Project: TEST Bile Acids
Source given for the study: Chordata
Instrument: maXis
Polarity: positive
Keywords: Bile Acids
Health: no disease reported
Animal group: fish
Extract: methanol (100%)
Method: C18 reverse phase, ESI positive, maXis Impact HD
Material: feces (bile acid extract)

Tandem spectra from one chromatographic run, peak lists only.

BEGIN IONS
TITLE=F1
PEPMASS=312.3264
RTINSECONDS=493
102.094 11
111.083 11
144.139 6
187.180 4
191.099 5
213.111 5
236.881 5
256.270 5
271.264 24
296.248 5
312.327 100
END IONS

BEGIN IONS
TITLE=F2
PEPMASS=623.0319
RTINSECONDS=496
289.943 6
331.954 9
351.960 9
393.972 18
413.978 13
415.974 11
455.988 17
475.993 22
477.990 38
478.989 5
540.007 94
541.009 12
558.018 31
623.032 100
END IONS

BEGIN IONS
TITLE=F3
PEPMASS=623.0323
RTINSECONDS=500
289.944 7
331.953 8
351.961 6
353.955 6
393.970 19
413.977 13
415.972 13
455.988 18
475.994 20
477.989 38
540.007 98
541.009 12
558.017 32
623.033 100
END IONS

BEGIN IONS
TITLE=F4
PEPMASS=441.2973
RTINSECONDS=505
147.120 5
177.981 5
189.012 8
221.082 6
315.160 19
356.178 6
441.300 100
END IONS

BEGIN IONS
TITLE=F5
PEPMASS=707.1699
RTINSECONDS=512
184.074 100
185.076 18
186.076 6
225.044 4
233.116 4
284.831 4
286.019 4
300.060 8
355.063 5
357.066 4
361.034 4
369.355 4
373.104 6
707.173 18
END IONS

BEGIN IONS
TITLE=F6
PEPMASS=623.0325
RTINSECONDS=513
289.943 6
331.954 11
351.961 8
393.971 21
413.978 15
415.971 14
455.988 20
457.983 5
475.994 21
477.990 35
540.008 97
541.008 13
558.018 34
623.032 100
END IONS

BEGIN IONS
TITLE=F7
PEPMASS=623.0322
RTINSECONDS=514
289.942 6
331.953 12
351.958 9
393.971 21
413.978 15
415.973 13
455.987 20
457.983 6
475.994 24
477.990 36
540.007 100
541.010 11
558.016 33
623.032 98
END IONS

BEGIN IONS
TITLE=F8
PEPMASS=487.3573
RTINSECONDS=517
259.115 6
277.121 100
278.126 17
319.167 24
487.358 4
END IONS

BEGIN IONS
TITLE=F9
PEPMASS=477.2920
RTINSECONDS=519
147.117 7
153.072 7
177.096 6
203.107 12
253.043 100
254.050 13
263.192 6
271.053 18
294.077 7
309.104 32
327.120 6
383.192 6
END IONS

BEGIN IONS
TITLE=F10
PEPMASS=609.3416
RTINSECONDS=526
281.223 2
373.200 3
439.242 2
607.322 3
609.339 100
END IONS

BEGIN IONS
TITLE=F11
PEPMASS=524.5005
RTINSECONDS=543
95.086 4
252.268 14
264.269 100
265.274 16
282.280 23
522.600 6
END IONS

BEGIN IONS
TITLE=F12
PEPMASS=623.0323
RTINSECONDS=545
289.943 7
331.954 13
351.959 8
393.970 24
413.978 14
415.971 14
455.988 21
457.981 6
475.993 20
477.989 40
540.006 100
541.010 11
558.017 32
623.032 96
END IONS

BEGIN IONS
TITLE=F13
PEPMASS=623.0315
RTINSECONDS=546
289.942 6
331.953 10
351.962 8
393.971 20
413.977 15
415.972 13
455.986 21
457.984 6
475.993 23
477.990 37
540.006 100
541.008 10
558.017 31
623.032 97
END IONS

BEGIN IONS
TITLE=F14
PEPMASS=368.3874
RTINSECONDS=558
109.099 4
144.139 4
148.117 4
167.141 4
175.120 4
189.170 4
301.284 4
305.280 4
368.390 100
END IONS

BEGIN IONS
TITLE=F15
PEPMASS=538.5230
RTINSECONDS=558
252.269 17
253.273 3
256.264 5
264.268 100
265.271 21
281.294 3
282.278 38
283.283 9
END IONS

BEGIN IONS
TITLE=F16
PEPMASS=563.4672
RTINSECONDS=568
191.109 10
209.117 100
219.174 11
237.113 42
265.176 12
281.295 15
282.278 57
283.280 9
293.169 8
299.306 16
310.309 40
311.313 17
517.461 8
545.462 10
END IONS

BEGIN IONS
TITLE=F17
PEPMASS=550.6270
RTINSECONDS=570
139.110 6
182.077 14
195.131 11
209.113 7
264.270 7
278.282 33
279.288 21
282.283 7
282.303 10
296.251 9
296.302 6
310.319 8
494.002 9
550.626 100
END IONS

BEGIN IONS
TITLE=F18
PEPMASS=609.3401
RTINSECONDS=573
115.964 4
175.113 4
187.152 4
203.182 5
280.259 4
323.307 4
324.297 4
327.318 5
609.339 100
END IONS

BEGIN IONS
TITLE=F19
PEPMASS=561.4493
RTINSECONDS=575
181.046 6
207.099 9
209.117 100
210.120 14
231.141 10
237.111 59
238.110 11
249.149 7
263.166 9
282.282 13
291.159 8
310.313 6
559.419 6
559.511 18
END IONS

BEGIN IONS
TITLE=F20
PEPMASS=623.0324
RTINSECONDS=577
289.943 6
331.954 12
351.960 9
393.970 24
413.978 13
415.973 14
455.987 19
457.984 7
475.994 24
477.989 37
540.006 100
541.010 11
558.018 35
623.033 92
END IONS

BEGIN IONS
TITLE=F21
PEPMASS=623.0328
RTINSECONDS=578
289.943 7
331.954 12
351.962 7
393.970 25
413.979 13
415.973 13
455.986 19
457.980 5
475.993 22
477.988 38
540.006 99
541.009 10
558.016 31
623.031 100
END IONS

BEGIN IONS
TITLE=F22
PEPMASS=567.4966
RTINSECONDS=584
205.001 6
237.108 6
264.270 18
265.278 12
281.294 13
282.281 58
283.281 18
284.287 6
299.302 26
309.328 17
310.309 89
311.312 18
327.333 11
567.495 100
END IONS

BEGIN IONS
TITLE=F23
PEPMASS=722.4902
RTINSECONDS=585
439.204 17
440.207 4
495.265 85
496.270 27
551.328 100
552.332 39
553.336 7
607.391 79
608.394 33
609.397 7
663.454 41
664.456 20
665.460 4
685.436 33
END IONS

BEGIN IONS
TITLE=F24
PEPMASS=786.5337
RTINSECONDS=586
123.094 4
124.087 100
125.084 18
184.077 4
439.204 4
495.264 41
496.266 13
551.329 46
552.333 15
553.331 3
607.392 35
608.395 18
663.456 26
664.459 10
END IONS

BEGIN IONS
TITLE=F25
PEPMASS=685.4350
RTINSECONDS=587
553.334 1
685.435 100
END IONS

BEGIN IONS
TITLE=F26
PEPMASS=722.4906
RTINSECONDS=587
439.203 18
440.209 4
495.266 96
496.269 28
497.274 5
551.328 100
552.332 35
553.336 6
607.391 70
608.394 30
609.398 5
663.453 34
664.457 16
685.435 34
END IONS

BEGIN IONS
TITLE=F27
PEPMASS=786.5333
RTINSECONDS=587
123.091 8
124.086 100
125.083 41
184.074 33
495.264 35
496.271 15
551.328 51
552.328 17
553.336 13
607.389 41
608.393 13
663.455 29
664.457 9
665.459 6
END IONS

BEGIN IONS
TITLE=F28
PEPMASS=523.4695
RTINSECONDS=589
95.086 4
119.083 4
225.107 4
258.281 5
260.129 4
266.287 4
521.304 4
523.470 100
END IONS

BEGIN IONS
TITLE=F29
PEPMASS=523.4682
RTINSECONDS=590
96.079 4
163.108 5
165.089 9
268.298 24
506.527 5
523.471 100
END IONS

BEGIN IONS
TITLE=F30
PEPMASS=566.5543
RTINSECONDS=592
161.129 7
189.165 7
252.266 8
264.268 100
265.271 18
281.296 12
282.278 60
283.282 19
299.306 8
309.333 8
310.309 38
311.312 9
327.339 17
369.351 14
END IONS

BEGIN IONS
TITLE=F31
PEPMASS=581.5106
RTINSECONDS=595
109.069 6
117.960 5
124.113 6
161.137 5
198.028 5
211.100 7
240.094 5
241.238 5
282.286 8
324.292 7
349.040 6
357.136 5
552.444 5
581.511 100
END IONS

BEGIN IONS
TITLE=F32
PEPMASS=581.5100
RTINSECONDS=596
133.973 5
137.061 4
147.116 5
161.131 5
215.120 5
267.128 4
282.276 5
309.328 5
328.330 4
369.355 4
578.670 4
579.304 5
579.501 5
581.512 100
END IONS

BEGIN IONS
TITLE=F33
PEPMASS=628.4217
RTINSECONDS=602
249.078 21
311.083 27
529.321 22
530.324 32
543.336 21
571.365 29
572.376 100
573.380 44
574.374 46
585.381 20
587.388 20
588.406 28
589.409 14
605.415 19
END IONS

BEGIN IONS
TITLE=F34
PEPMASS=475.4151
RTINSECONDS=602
107.050 100
121.063 9
149.058 38
150.064 6
163.112 31
164.117 8
205.126 5
251.050 4
473.339 6
END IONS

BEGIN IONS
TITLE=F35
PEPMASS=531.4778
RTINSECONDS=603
107.050 100
121.064 7
147.078 9
149.059 35
150.062 5
163.112 38
167.070 7
179.102 4
189.089 7
205.123 8
205.166 6
207.102 6
219.176 10
515.435 5
END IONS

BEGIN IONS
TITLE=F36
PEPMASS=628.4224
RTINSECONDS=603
249.081 13
267.087 12
311.081 12
529.323 11
530.323 18
571.371 14
572.373 100
573.378 26
574.375 27
575.378 11
587.397 21
588.403 33
605.409 14
625.541 14
END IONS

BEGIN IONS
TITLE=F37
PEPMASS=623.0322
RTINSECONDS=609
289.942 6
331.953 9
351.960 9
373.968 5
393.971 23
413.979 12
415.974 10
455.989 16
475.993 22
477.988 39
540.006 91
541.012 14
558.017 36
623.032 100
END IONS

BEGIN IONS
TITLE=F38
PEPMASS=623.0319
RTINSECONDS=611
289.942 7
331.954 8
351.959 9
393.971 19
413.976 13
415.975 12
455.988 15
457.984 6
475.996 21
477.989 32
540.006 91
541.010 12
558.015 30
623.032 100
END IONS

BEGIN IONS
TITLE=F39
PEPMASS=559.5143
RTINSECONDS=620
133.976 5
178.118 4
257.038 4
303.149 4
308.298 8
415.375 4
557.468 6
559.521 100
END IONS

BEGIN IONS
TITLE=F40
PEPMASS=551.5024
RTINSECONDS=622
194.022 5
197.078 6
255.143 5
282.281 9
295.158 5
317.008 5
461.067 5
507.885 5
551.502 100
END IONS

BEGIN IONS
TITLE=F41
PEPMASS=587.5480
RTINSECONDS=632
115.968 4
234.066 4
255.165 4
283.254 5
345.145 4
459.285 4
521.968 4
524.250 5
579.960 4
585.495 5
585.538 5
587.548 100
END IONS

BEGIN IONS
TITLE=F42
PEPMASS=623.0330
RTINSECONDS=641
289.942 7
331.952 14
351.961 11
353.956 7
393.968 33
413.974 17
415.972 17
455.985 19
476.001 19
477.988 35
540.005 100
541.010 14
558.017 33
623.033 91
END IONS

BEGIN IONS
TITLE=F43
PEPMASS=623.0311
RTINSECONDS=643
289.940 8
331.955 10
333.949 7
393.970 22
395.964 10
413.978 11
415.975 10
455.985 14
475.994 17
477.993 43
540.005 100
541.020 9
558.017 29
623.034 88
END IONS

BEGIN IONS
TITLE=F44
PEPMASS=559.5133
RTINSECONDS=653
141.072 5
225.056 5
495.161 5
557.427 7
559.518 100
END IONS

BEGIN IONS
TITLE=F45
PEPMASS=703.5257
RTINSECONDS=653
161.131 3
335.181 100
336.185 23
337.190 8
703.530 51
END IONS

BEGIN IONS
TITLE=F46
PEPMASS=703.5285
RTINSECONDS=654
335.182 100
336.186 19
703.528 40
END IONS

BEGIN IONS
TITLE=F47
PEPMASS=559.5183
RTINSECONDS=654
257.266 5
451.221 6
559.519 100
END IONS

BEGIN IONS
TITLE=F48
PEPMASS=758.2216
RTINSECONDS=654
167.055 40
225.044 29
227.027 14
239.095 49
299.063 100
300.060 22
301.059 23
355.066 20
359.030 38
360.034 18
361.025 12
415.034 46
416.035 16
429.088 21
END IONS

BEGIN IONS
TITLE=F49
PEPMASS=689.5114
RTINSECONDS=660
321.168 100
322.172 17
686.433 6
687.428 3
689.512 37
END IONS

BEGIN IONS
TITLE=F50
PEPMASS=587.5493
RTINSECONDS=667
158.969 3
192.032 3
587.548 100
END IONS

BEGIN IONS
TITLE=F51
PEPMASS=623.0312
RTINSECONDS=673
269.936 8
287.950 12
331.951 20
351.957 16
393.974 17
413.977 27
415.971 8
455.983 16
457.987 10
475.993 16
477.988 42
540.006 100
558.014 25
623.032 81
END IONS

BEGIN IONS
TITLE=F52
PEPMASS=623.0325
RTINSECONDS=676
289.943 19
331.948 12
393.970 24
413.978 19
415.968 12
455.988 32
457.985 13
475.994 21
477.986 39
540.008 90
540.996 11
558.021 38
621.413 12
623.034 100
END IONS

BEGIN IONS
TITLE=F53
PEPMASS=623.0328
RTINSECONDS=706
311.291 9
331.949 9
351.957 15
393.977 20
413.982 15
415.971 13
455.989 15
475.996 15
477.990 28
540.010 100
541.003 9
558.020 19
621.423 10
623.032 60
END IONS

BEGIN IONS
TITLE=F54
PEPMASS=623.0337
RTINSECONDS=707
291.944 12
351.963 8
354.935 7
393.972 11
413.975 12
415.980 9
455.990 13
475.999 14
477.992 20
478.974 9
540.006 82
558.015 20
621.429 13
623.031 100
END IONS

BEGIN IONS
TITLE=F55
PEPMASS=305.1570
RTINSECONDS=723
212.233 12
246.222 5
305.158 100
END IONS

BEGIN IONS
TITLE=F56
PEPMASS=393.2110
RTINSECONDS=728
191.031 9
391.189 13
391.243 5
393.211 100
END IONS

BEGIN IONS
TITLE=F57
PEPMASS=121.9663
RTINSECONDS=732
105.957 31
107.062 100
END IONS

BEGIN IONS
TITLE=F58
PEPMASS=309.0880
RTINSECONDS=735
164.875 12
186.993 26
188.989 17
204.013 11
227.035 23
228.020 66
229.016 52
230.018 34
231.012 16
245.046 16
268.060 100
269.073 12
270.055 25
307.160 11
END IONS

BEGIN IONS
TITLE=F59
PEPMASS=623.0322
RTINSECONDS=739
331.952 11
351.960 9
393.972 19
413.977 11
415.975 13
455.986 17
457.980 6
475.992 18
477.990 34
478.991 6
540.006 85
541.009 15
558.017 27
623.033 100
END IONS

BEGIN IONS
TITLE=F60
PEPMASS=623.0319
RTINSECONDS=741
331.953 11
351.960 7
393.970 19
413.976 14
415.972 15
455.988 16
457.983 6
475.994 17
477.990 37
478.988 5
540.006 97
541.006 12
558.016 34
623.033 100
END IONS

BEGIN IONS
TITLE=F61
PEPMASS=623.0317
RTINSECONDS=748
289.944 7
331.954 12
351.959 9
393.971 21
413.976 15
415.973 14
455.989 19
457.984 7
475.993 24
477.989 38
540.006 100
541.010 11
558.016 34
623.032 98
END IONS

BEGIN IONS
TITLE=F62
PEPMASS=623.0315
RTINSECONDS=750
289.942 6
331.954 11
351.960 9
393.972 22
413.978 14
415.972 15
455.987 18
457.983 7
475.994 19
477.989 38
540.006 99
541.010 11
558.016 31
623.031 100
END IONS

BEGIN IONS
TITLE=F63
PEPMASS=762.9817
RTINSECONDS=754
266.913 16
540.005 34
602.023 55
622.030 16
673.957 14
677.961 77
678.960 18
695.974 100
696.975 28
720.972 15
721.956 65
723.966 13
739.963 62
740.970 15
END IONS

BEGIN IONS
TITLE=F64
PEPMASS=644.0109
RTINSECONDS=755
131.071 5
133.085 7
210.973 6
226.895 9
266.909 8
273.166 6
336.807 10
338.844 8
346.275 6
473.163 6
567.748 8
602.022 14
622.035 12
644.012 100
END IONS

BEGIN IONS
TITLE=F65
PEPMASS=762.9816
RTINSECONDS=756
282.880 10
477.995 8
540.009 27
602.025 73
622.023 11
675.975 10
677.966 53
678.964 13
695.974 100
696.981 16
705.994 9
713.977 10
721.958 39
739.961 58
END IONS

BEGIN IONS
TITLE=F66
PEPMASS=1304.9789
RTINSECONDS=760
262.928 6
266.913 5
282.882 10
622.028 22
683.952 24
685.938 7
701.965 100
702.958 22
703.962 58
705.972 9
711.958 6
713.950 9
724.982 10
1304.963 26
END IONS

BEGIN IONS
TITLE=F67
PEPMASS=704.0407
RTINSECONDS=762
226.898 6
266.909 5
352.945 5
393.978 7
454.204 5
533.605 4
540.005 7
552.216 4
582.014 6
602.035 8
622.031 13
644.010 100
645.012 11
685.965 6
END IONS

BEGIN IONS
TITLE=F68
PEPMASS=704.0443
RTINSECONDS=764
250.939 6
266.918 7
321.213 5
383.817 6
415.967 5
448.153 6
463.949 6
582.016 7
602.022 28
618.482 6
622.029 16
644.014 100
645.019 24
662.473 6
END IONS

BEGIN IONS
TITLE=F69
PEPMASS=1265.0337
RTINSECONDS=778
622.030 17
623.043 4
644.011 100
645.012 18
712.963 4
END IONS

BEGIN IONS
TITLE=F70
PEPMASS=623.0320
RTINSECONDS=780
289.943 6
331.954 13
351.960 8
393.970 20
413.976 12
415.971 12
455.987 19
457.983 7
475.994 21
477.990 39
540.005 97
541.009 12
558.017 32
623.032 100
END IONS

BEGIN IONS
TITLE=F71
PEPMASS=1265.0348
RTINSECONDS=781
622.037 16
644.011 100
645.014 19
646.010 7
890.246 4
END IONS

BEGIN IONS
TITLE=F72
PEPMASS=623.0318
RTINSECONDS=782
289.944 5
331.953 11
351.961 7
393.971 18
413.977 15
415.973 13
455.987 19
457.983 6
475.993 20
477.989 36
540.006 100
541.009 12
558.017 29
623.032 100
END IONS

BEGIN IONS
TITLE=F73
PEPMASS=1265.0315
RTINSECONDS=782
622.028 16
644.011 100
645.014 14
END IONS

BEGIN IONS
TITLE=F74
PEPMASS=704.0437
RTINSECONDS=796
436.497 3
499.738 3
602.019 14
622.014 6
644.013 100
645.021 14
677.995 3
685.980 6
END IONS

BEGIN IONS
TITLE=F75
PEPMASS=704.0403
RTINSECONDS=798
163.068 4
278.954 4
383.891 3
602.026 13
622.034 6
644.013 100
645.013 7
END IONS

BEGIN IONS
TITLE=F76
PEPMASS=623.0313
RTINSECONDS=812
289.944 7
331.953 12
351.959 10
393.970 22
413.978 12
415.973 13
455.987 18
457.985 7
475.993 23
477.989 38
540.006 98
541.008 14
558.016 36
623.032 100
END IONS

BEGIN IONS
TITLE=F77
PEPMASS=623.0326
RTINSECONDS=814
289.942 5
331.953 10
351.962 9
393.971 20
413.976 13
415.973 13
455.988 16
457.984 6
475.992 19
477.989 35
540.006 94
541.009 11
558.016 31
623.031 100
END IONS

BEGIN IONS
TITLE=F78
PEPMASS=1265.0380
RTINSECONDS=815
622.036 11
644.010 100
645.008 16
658.853 5
END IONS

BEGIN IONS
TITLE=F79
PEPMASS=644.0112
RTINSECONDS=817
266.932 5
275.004 5
309.956 5
502.075 5
538.007 6
582.005 9
602.023 27
617.969 7
644.006 100
END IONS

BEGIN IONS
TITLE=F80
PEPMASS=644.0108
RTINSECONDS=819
288.933 5
413.267 5
455.999 6
562.997 5
602.022 16
603.028 9
644.011 100
END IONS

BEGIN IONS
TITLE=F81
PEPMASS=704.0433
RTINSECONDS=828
176.019 4
428.856 5
518.011 5
536.680 5
602.026 21
604.021 4
622.031 7
644.010 100
645.009 8
694.986 5
END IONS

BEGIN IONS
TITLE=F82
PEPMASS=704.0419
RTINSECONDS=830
582.022 10
601.259 3
602.025 16
641.021 3
644.013 100
645.016 20
656.295 4
677.978 5
685.965 4
END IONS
